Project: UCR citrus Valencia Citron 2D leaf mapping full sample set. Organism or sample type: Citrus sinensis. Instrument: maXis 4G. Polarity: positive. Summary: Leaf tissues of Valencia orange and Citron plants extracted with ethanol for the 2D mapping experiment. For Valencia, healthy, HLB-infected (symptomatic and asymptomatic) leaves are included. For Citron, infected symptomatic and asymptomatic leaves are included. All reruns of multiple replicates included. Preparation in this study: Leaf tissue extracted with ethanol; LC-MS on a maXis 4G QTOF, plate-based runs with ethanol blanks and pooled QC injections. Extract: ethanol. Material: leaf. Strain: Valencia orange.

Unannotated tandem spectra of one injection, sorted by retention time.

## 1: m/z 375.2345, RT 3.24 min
strong (>30%): 375.2353
medium (5-30%): 79.0566 134.9955 165.0440 183.1019 243.1458 285.1100 373.2176
weak (<5%): 237.1414 373.1892

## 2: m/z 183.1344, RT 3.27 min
strong (>30%): 183.1334
medium (5-30%): 83.0484 90.9469 98.9630 123.0816 125.0183 141.9570 159.9688 165.0851 165.1225

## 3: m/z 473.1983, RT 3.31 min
strong (>30%): 473.1981
medium (5-30%): 89.0258 145.0217 159.1131 177.0491 178.0576 211.0948 223.1446 343.0085 471.1913

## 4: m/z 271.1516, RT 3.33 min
strong (>30%): 271.1501
medium (5-30%): 107.0880 123.0760 151.1082 164.1005 183.1286 220.9928 231.0663 235.1554 251.0406

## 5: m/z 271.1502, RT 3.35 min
strong (>30%): 271.1516
medium (5-30%): 93.0860 129.0672 134.1082 158.9959 167.0372 185.1018 197.0800 209.0326 210.1854

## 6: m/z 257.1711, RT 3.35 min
strong (>30%): 257.1709
medium (5-30%): 97.0629 162.1451 169.0313 192.9736 194.9897 221.1025
weak (<5%): 181.1227 185.1103 221.1561

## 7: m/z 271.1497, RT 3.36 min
strong (>30%): 271.1493
medium (5-30%): 121.1003 127.1141 161.0728 193.0572
weak (<5%): 115.0045 123.0826 123.1133 126.0562 249.1095

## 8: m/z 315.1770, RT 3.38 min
strong (>30%): 315.1750
weak (<5%): 107.0872 140.1061 149.0534 177.0530 216.1921 282.0511 283.0565 293.0997 313.2270

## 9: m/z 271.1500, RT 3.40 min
strong (>30%): 271.1495
medium (5-30%): 83.0831 133.0043 142.0800 147.0428 159.0723 171.0009 218.1589 222.0988 243.1500

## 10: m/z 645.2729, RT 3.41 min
strong (>30%): 645.2701
medium (5-30%): 89.0582 145.0593 156.0264 191.0704 213.1010 234.9896 317.0046 365.1034 395.2260

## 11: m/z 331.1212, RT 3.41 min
strong (>30%): 229.1035 250.0961 329.1578 329.1886 331.1215
medium (5-30%): 161.1180 171.0639 182.0571 228.0640 299.1286

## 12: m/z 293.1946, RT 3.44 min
strong (>30%): 101.0587
medium (5-30%): 102.0602 105.8483 135.0937 166.0782 189.0846 190.1241 247.0614 263.1681 291.1537

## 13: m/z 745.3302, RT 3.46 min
strong (>30%): 717.3320 745.3324
medium (5-30%): 219.0819 338.1490 402.2200 403.7446 413.1863 463.2013 674.3045 699.3399

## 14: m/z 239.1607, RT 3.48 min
strong (>30%): 239.1615
medium (5-30%): 95.0833 149.1301 177.0025 179.9917 191.0585 206.0919 211.9234 221.1126 232.9392

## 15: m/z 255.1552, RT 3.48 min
strong (>30%): 255.1551
medium (5-30%): 139.1054 191.1142 198.0956 205.0094 219.1447 227.1028 247.1037
weak (<5%): 87.0781 113.0549

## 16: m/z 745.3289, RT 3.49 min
strong (>30%): 745.3292
medium (5-30%): 146.0575 174.0385 177.0491 346.0658 532.2563 717.3250 717.3680 743.1847
weak (<5%): 249.1261

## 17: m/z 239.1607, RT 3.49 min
strong (>30%): 239.1598
medium (5-30%): 105.0674 119.0890 147.1115 163.1133 165.1261 173.0693 205.1565
weak (<5%): 143.0787

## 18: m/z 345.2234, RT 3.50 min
strong (>30%): 345.2246
medium (5-30%): 151.0760 251.0912 261.1222 273.1613 287.0476 297.0386 312.0633 315.0363 343.2068

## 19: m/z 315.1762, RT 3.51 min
strong (>30%): 313.1624 315.1771
medium (5-30%): 313.1989
weak (<5%): 255.1575

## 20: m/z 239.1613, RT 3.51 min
strong (>30%): 239.1622
medium (5-30%): 132.9948 147.1138 172.0055 176.0192 179.0709 181.1572 189.0314 205.1522 223.1703

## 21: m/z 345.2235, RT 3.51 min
strong (>30%): 345.2249
medium (5-30%): 312.0634 343.2049
weak (<5%): 177.0539 216.1334 223.0765 229.1376 282.1512 327.1762 330.0691

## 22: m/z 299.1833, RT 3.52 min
strong (>30%): 299.1812
medium (5-30%): 105.0631 148.0780 159.0782 212.1050 227.0648 229.0513 263.0819 263.1668 283.0325

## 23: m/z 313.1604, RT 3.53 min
strong (>30%): 313.1606
weak (<5%): 101.0591 121.0978 167.1023 177.0533 184.1433 202.0936 227.1290 255.1561 311.1792

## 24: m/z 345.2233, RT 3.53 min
strong (>30%): 343.2066 345.2238
medium (5-30%): 175.1407 184.1347 210.1139
weak (<5%): 159.0251 204.8006 246.9558 299.1344 315.0489

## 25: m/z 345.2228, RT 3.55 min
strong (>30%): 343.2118 345.2269
medium (5-30%): 114.0577 139.1167 173.0879 177.0544 237.0741 315.0458 330.2097 333.0710

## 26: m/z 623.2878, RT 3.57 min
strong (>30%): 281.1735
medium (5-30%): 81.0701 105.0674 161.0962 171.1136 189.1257 207.1333 244.1268 281.1235 282.1738

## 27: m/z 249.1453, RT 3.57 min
strong (>30%): 249.1448
medium (5-30%): 101.0615 113.0960 165.0935 178.0035 234.1771 239.9624 243.0819

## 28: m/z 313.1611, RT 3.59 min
strong (>30%): 313.1602
medium (5-30%): 123.0495 127.0326 167.1057 173.0923 182.0955 311.1813
weak (<5%): 170.1159 252.0941 297.1984

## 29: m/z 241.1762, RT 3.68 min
strong (>30%): 241.1743
weak (<5%): 107.0846 109.0598 111.0842 161.1316 179.0033 183.0821 183.0995 187.1473 225.1590

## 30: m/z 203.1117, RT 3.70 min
strong (>30%): 174.0894 203.1112
medium (5-30%): 107.0848 134.0547 146.1221 151.1196 153.0497 154.0746 173.0831 191.0688

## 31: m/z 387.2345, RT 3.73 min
strong (>30%): 387.2345
weak (<5%): 385.2233

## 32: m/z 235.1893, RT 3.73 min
strong (>30%): 117.0888
medium (5-30%): 78.9926 99.0815 101.0913 118.0873 119.1006 121.0980 127.0772 159.1373 175.1309

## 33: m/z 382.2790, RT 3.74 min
strong (>30%): 115.0730 117.0893 175.1312 231.1623 347.2418
medium (5-30%): 105.0293 173.1159 289.2014 309.0556 367.2664

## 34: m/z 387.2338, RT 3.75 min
strong (>30%): 387.2350
weak (<5%): 117.0894 250.0915 367.2558 368.2709 385.2262

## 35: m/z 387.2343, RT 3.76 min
strong (>30%): 387.2342
weak (<5%): 189.0491 244.0210 258.1757 328.2341 329.1887 331.2408 355.0942 368.2768 385.2181

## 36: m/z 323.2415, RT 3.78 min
strong (>30%): 117.0891
medium (5-30%): 92.0781 99.0786 133.0965 175.1301 207.1527 221.9536 294.1108 321.1652 323.2376

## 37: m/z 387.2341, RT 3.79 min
strong (>30%): 387.2350
medium (5-30%): 385.2191
weak (<5%): 81.0689 155.1066 177.0410 208.1279 251.1817 275.2004 288.1783 329.1867

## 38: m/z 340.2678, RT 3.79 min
strong (>30%): 117.0893 175.1303 323.2401
medium (5-30%): 125.0863 149.1141 207.1352 207.1647 209.0904 233.1728 324.2415

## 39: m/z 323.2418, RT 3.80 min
strong (>30%): 117.0889 175.1301
medium (5-30%): 99.0823 161.0958 172.0557 207.1565 233.1710 304.2084 321.2085 323.2379

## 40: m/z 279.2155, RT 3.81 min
strong (>30%): 87.0770
medium (5-30%): 77.0601 88.0823 115.0495 115.0743 117.0899 141.0685 145.1225 239.0852
weak (<5%): 145.8440

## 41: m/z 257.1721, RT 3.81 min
strong (>30%): 257.1683
medium (5-30%): 255.1544
weak (<5%): 131.0835 132.0900 154.9254 165.1255 204.1458 205.1133 211.0284 215.0871

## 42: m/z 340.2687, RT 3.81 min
strong (>30%): 117.0892 175.1327 323.2422
medium (5-30%): 156.1088 177.0556 189.1526 233.1731 292.1499 323.1435 340.2637

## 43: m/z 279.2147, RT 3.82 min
strong (>30%): 87.0777 145.1180
medium (5-30%): 86.0663 117.0901 157.1189 181.0980 194.0772 227.0801 261.1705 279.2152

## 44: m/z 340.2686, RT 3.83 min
strong (>30%): 117.0899 175.1327 233.1743 323.2398
medium (5-30%): 131.1033 196.9501 213.1497 270.9566 312.1328 324.2315

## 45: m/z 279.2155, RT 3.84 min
strong (>30%): 87.0790 145.1196
medium (5-30%): 137.0591 149.0229 153.0915 185.0791 210.1306 220.1028 229.9467 237.1780

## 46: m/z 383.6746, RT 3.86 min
strong (>30%): 383.6745
medium (5-30%): 179.0099 191.1669 213.1407 284.1352 313.1417 368.6633 376.6708
weak (<5%): 191.0783 219.0981

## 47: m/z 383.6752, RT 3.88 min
strong (>30%): 383.6736
medium (5-30%): 268.0558 313.1372 368.6769 369.6777 374.6735 375.1737 375.1992
weak (<5%): 213.1530 270.0959

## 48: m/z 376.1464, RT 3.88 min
strong (>30%): 376.1484
medium (5-30%): 130.0643 137.0713 169.0626 251.1126 262.1029 269.1135 297.1105 312.1197 360.6703

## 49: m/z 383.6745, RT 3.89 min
strong (>30%): 383.6748
medium (5-30%): 374.6708
weak (<5%): 130.0636 157.0801 221.1076 237.0791 354.6704 355.1740 367.2677 369.6840

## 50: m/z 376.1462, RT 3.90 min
strong (>30%): 376.1477
medium (5-30%): 115.0526 130.0630 223.0684 374.1473
weak (<5%): 126.0524 218.1530 269.8523 299.0840 312.0813

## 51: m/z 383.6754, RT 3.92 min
strong (>30%): 383.6744
medium (5-30%): 117.0902 120.0808 130.0615 147.0442 165.1169 213.1418 234.1383 374.6729 377.6844

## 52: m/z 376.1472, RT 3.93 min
strong (>30%): 376.1471
medium (5-30%): 107.0857 130.0677 177.0581 218.0784 275.0495 312.1169 319.0643 332.9128 361.0820

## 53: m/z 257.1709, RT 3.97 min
strong (>30%): 257.1689
medium (5-30%): 113.0589 121.0956 125.0956 167.0552 201.0992 217.1158 223.1720 229.1112 255.1495

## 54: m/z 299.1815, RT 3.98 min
strong (>30%): 299.1817
weak (<5%): 121.1076 173.0800 179.1058 196.1064 241.1469 248.1509 251.2135 253.2491 286.0419

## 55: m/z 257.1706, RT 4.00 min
strong (>30%): 257.1694
medium (5-30%): 135.1132 167.0600 191.0889 200.1310 212.1942 216.0956 221.0602 232.9392 241.1071

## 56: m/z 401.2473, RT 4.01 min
strong (>30%): 401.2528
medium (5-30%): 85.0277 102.0745 206.1205 207.1288 213.1467 255.1523 297.1289 360.0969 369.3259

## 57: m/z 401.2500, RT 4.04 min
strong (>30%): 401.2499
medium (5-30%): 132.9883 201.0003 213.1367 269.1728 316.1899 320.1912 338.1647 381.1792 399.2283

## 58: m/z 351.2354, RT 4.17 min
strong (>30%): 101.0591
medium (5-30%): 83.0838 101.0933 123.0779 131.0815 170.1175 175.0276 175.1309 280.1092 300.1123

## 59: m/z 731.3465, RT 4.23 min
strong (>30%): 731.3492
medium (5-30%): 130.0997 244.1015 570.3024
weak (<5%): 118.0440 352.2580 426.1183 505.1637 569.2854 569.3160

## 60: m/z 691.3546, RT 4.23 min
strong (>30%): 269.1715 413.2183
medium (5-30%): 95.0831 177.1272 186.1653 268.1013 270.1720 349.2393 351.0349 511.2954

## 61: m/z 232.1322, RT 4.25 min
strong (>30%): 154.0758 232.1310
medium (5-30%): 121.0240 134.0565 145.1024 157.0855 174.0893 185.1167 191.0533 203.1204

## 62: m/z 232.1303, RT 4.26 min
strong (>30%): 174.0903 232.1318
medium (5-30%): 115.0035 125.0516 134.0629 145.0608 154.0724 191.0616 201.0525 203.1152

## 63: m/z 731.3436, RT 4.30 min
strong (>30%): 731.3449
medium (5-30%): 303.1179 365.1167 374.1582 569.2880
weak (<5%): 85.0289 186.0686 258.2584 502.0158 728.3003

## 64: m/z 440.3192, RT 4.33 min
strong (>30%): 117.0884 175.1307
medium (5-30%): 113.0595 115.0736 231.1562 233.1805 249.1726 271.1913 425.2606 425.3019

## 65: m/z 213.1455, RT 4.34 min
strong (>30%): 213.1456
medium (5-30%): 133.0990 136.1227 194.1373 194.1591 197.1371

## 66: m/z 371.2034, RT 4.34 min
strong (>30%): 371.2023
medium (5-30%): 156.0371 369.2241
weak (<5%): 245.1150 251.0786 253.1275 273.1103 292.1205 330.9028 355.9451

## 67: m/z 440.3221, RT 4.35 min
strong (>30%): 115.0731 117.0886 118.0930 175.1342 231.1622 233.1801 289.1995 440.3284
medium (5-30%): 232.1585 347.2439

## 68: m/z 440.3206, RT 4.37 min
strong (>30%): 115.0723 117.0895 175.1304
medium (5-30%): 173.1158 176.1313 199.1284 231.1542 233.1720 347.2300 423.2947

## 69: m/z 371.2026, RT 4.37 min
strong (>30%): 371.2014
medium (5-30%): 369.2235
weak (<5%): 95.0871 183.0412 201.0008 216.8523 295.0889 316.0550 318.2148 360.0849

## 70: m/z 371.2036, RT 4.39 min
strong (>30%): 371.2021
medium (5-30%): 271.0599 286.0795 360.0864 369.2226
weak (<5%): 172.0481 194.0669 225.1163 314.0794 359.0751

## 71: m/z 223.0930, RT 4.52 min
strong (>30%): 223.0901
medium (5-30%): 84.9531 137.1291 147.1114 156.9709 180.0107 193.1344 198.0848 200.9741 212.1202

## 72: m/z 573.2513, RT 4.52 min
strong (>30%): 573.2552
medium (5-30%): 343.1391 395.1034 413.0924 570.3166
weak (<5%): 117.0918 512.5264 554.0081 570.2691 571.2993

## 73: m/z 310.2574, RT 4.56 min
strong (>30%): 117.0906 293.2303
medium (5-30%): 101.0933 119.0342 175.1319 176.1396 177.1416 189.0928 233.1724 294.2326

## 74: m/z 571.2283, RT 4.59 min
strong (>30%): 569.2949
medium (5-30%): 85.0275 117.0698 323.1761 471.2235 571.2271
weak (<5%): 148.0546 259.0960 407.2477 569.3657

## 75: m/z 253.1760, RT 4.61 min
strong (>30%): 253.1776
medium (5-30%): 83.0867 150.0592 163.1388 178.0986 191.0646 233.1169

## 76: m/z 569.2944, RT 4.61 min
strong (>30%): 569.2945
medium (5-30%): 88.0381 159.1152 207.0433 231.1117 275.1561 351.2504 373.1456 445.1934 567.2883

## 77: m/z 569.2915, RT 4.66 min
strong (>30%): 569.2926
medium (5-30%): 165.0507 177.1273 347.0894 416.1544 567.2703
weak (<5%): 160.0927 161.0551 443.0259 475.2309

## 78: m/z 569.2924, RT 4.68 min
strong (>30%): 569.2886
medium (5-30%): 182.0840 185.0818 259.1323 277.1098 296.1648 448.1919 503.7665 551.0506 566.0019

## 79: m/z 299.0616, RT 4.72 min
strong (>30%): 299.0619
medium (5-30%): 168.9963 205.1152 214.1285 245.1894 267.0179 279.1931 281.0529 283.0249 297.1600

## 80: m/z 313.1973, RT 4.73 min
strong (>30%): 254.0564 282.0538 313.1975
medium (5-30%): 255.0574 285.0426 299.0570 300.0620
weak (<5%): 197.0565 226.0604 311.1829

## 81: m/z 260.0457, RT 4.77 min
strong (>30%): 186.0271 195.0321 223.0623 224.0626 225.0441 226.0396
medium (5-30%): 196.0230 207.0307 227.0369 260.0441

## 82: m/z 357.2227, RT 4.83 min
strong (>30%): 357.2255
medium (5-30%): 125.0927 144.0850 192.9093 199.0583 217.2099 221.1444 281.0335 338.1412 344.0944

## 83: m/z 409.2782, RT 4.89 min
strong (>30%): 101.0586 407.2427
medium (5-30%): 117.0966 158.9990 159.1021 233.0252 309.1642 326.1847 331.1429 367.0998

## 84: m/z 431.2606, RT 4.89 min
strong (>30%): 431.2626
medium (5-30%): 429.2854
weak (<5%): 81.0712 89.0571 275.1986 284.0336 303.1302 363.2531 372.2372 389.2536

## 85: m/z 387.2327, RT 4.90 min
strong (>30%): 387.2350
medium (5-30%): 212.0513 229.0843 275.1835 346.0598 359.0776 385.1918 385.2532
weak (<5%): 287.0187 312.0620

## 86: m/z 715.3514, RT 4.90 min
strong (>30%): 715.3498
medium (5-30%): 98.1022 311.1565 343.0276 367.0688 368.0754 395.0919 487.2292 553.2899 712.3376

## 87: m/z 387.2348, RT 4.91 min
strong (>30%): 387.2329
medium (5-30%): 243.1472 255.1586 260.1038 271.0343 313.1980 359.0400 359.0746 367.2469 385.2081

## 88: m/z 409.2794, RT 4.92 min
strong (>30%): 99.0794 101.0583 117.0898 407.2395
medium (5-30%): 173.1263 175.1326 180.0607 193.1072 250.1741 367.0858

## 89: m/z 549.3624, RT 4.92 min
strong (>30%): 549.3629
medium (5-30%): 168.1065 197.1052 275.0555 293.2238 315.1955 343.0784 428.1482 436.1514 534.3541

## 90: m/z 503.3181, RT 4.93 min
strong (>30%): 503.3186
medium (5-30%): 501.3018
weak (<5%): 175.1327 215.1273 310.0479 397.1286 445.2943 483.0245 483.3589 484.3495

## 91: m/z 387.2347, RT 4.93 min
strong (>30%): 359.0728 387.2358
medium (5-30%): 194.1210 209.0103 280.0162 288.0063 288.0492 307.0005 313.1975 350.1795

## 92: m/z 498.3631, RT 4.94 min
strong (>30%): 117.0905 175.1313 483.3514 498.3636
medium (5-30%): 81.0678 99.0769 269.1043 289.2003 317.0140 409.1613

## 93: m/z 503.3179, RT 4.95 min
strong (>30%): 503.3179
medium (5-30%): 501.3019
weak (<5%): 157.0964 175.1361 222.9810 483.3589 484.3434 500.3907 501.2379

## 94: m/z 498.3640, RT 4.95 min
strong (>30%): 117.0880 175.1310 498.3640
medium (5-30%): 115.0746 232.1562 233.1698 234.1821 360.1672 431.0191 431.2179

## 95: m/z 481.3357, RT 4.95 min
strong (>30%): 117.0894 118.0910 175.1274
medium (5-30%): 101.0979 115.0737 157.1210 239.1321 271.1407 291.2171 397.3649

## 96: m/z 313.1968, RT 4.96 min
strong (>30%): 313.1986
medium (5-30%): 108.0506 121.0496 167.0294 199.0752 225.1458 277.1791 296.8996 301.0625 311.1740

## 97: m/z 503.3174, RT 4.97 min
strong (>30%): 503.3180
medium (5-30%): 501.3063
weak (<5%): 175.1339 461.2087 483.3537 484.3491 500.3751

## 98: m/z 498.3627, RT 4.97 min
strong (>30%): 117.0895 175.1302 498.3574
medium (5-30%): 87.0129 115.0737 231.1602 233.1680 234.1770 292.1249 483.3568

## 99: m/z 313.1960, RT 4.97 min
strong (>30%): 313.1989
medium (5-30%): 145.1223 147.0280 185.9748 287.0688 294.2083
weak (<5%): 87.0808 99.0798 137.0555 148.0330

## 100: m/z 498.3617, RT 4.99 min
strong (>30%): 115.0737 117.0878 118.0936 175.1323 233.1741 481.3455 498.3617
medium (5-30%): 173.1284 291.2128 482.3329
